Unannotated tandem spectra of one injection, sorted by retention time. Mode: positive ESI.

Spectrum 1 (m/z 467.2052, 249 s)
m/z 51.9118   5; 62.9798   3; 62.9824   21; 80.1076   3; 84.0155   3; 125.0002   3; 184.0740   10; 198.9647   30; 218.8237   3; 242.9550   10; 302.2364   4; 311.0907   8; 328.9420   4; 355.0806   13; 421.3905   4; 437.0021   3; 457.5099   3; 467.2048   100.

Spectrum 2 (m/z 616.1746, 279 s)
m/z 61.9075   4; 262.2531   6; 264.2670   3; 468.1019   4; 483.1260   14; 497.1420   41; 498.1499   54; 557.1629   80; 616.1760   100.

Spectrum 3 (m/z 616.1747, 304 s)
m/z 61.9074   4; 468.1061   4; 483.1267   11; 497.1421   35; 498.1501   56; 557.0748   4; 557.1625   82; 616.1755   100.

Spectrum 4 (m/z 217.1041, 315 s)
m/z 54.0346   5; 61.9242   4; 80.9485   6; 81.0447   5; 91.0554   5; 110.0716   7; 134.0717   6; 135.0666   10; 137.0827   6; 149.0828   5; 151.0985   4; 167.1236   4; 175.0979   11; 176.0933   13; 177.0998   7; 217.1046   100.

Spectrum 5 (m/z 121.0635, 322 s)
m/z 81.0453   100; 121.0638   69.

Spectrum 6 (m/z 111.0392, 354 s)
m/z 78.9993   5; 87.0045   12; 88.0047   100; 97.0099   71; 99.0138   5; 100.0113   15; 106.0151   5.

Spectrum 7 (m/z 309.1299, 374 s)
m/z 59.0499   4; 70.0656   10; 71.0850   4; 72.0814   6; 76.0220   4; 84.0446   7; 84.0813   10; 84.9602   5; 110.0716   9; 130.1570   3; 172.0707   3; 179.1782   4; 234.9360   3; 260.9893   4; 309.1307   100.

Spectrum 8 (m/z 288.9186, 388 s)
m/z 56.9655   25; 84.9601   76; 90.9771   73; 102.9704   9; 143.8814   10; 161.8925   9; 163.9077   19; 164.9149   10; 179.9032   15; 181.9182   33; 182.9262   9; 197.9136   8; 199.9290   9; 219.8967   9; 220.9059   13; 220.9344   41; 237.9081   100; 247.8921   10; 255.9177   16; 265.9030   67; 283.9139   11; 288.9198   14.

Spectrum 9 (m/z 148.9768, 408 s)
m/z 95.0495   5; 105.0338   100; 121.0288   4.

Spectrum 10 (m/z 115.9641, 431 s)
m/z 70.0657   100; 74.9381   25; 88.0760   4; 92.9485   15; 93.0370   7; 115.9643   8.

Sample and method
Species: Golden Syrian hamster
Instrument: Q Exactive Plus
Preparation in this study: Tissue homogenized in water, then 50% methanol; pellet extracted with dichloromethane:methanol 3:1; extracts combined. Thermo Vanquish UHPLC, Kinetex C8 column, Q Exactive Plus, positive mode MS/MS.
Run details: material: spleen; method: C8 column, positive mode, Q Exactive Plus; treatment: antibiotics; health: infected with Leishmania donovani
Dataset: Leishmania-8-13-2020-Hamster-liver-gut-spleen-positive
